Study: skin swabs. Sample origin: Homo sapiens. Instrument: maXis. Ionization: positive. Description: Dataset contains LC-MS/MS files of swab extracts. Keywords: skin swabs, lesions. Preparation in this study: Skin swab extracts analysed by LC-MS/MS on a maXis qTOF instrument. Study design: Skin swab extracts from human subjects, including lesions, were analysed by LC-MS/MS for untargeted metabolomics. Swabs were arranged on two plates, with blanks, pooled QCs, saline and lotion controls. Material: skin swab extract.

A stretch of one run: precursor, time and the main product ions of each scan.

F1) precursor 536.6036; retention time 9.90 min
strong (>30%): 536.608
medium (5-30%): 80.948 172.868 228.122 258.973 264.264 270.957 273.776 282.280 284.335 363.791 379.780 382.799 408.795 489.804 512.838 520.505 534.581

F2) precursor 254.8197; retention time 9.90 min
strong (>30%): 80.948 82.946 138.904 140.910 196.863 212.107 227.141
medium (5-30%): 97.101 212.239 253.056

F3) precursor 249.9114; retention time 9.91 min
strong (>30%): 90.977
medium (5-30%): 90.963 189.096 193.191 203.913 206.928 208.822 237.834 248.142

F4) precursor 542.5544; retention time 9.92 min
strong (>30%): 542.557
medium (5-30%): 139.086 258.813 265.270 296.330 298.349 326.806 339.797
weak (<5%): 208.887 264.264 287.811 288.263 290.282 303.843 425.771 482.909 540.150 540.566

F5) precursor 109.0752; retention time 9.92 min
strong (>30%): 109.075
medium (5-30%): 108.073

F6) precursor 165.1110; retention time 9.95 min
strong (>30%): 165.114
medium (5-30%): 124.088 130.959 148.089
weak (<5%): 147.086

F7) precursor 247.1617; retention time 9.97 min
strong (>30%): 124.088
medium (5-30%): 92.969 109.970 155.977 162.127 172.100 185.864 189.867 199.131 225.006 228.237 237.918
weak (<5%): 178.996 182.988 236.858

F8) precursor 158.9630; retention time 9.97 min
strong (>30%): 97.971 115.981 134.978 141.956 151.065
medium (5-30%): 125.003 131.973 135.973 139.972 140.963 157.000 158.962

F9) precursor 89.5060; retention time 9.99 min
strong (>30%): 78.000 87.005
medium (5-30%): 82.998 88.005

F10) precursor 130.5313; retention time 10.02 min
strong (>30%): 88.953 89.965 97.996 98.961 111.020 111.968 113.964 116.949 116.971 117.959 118.012 119.013
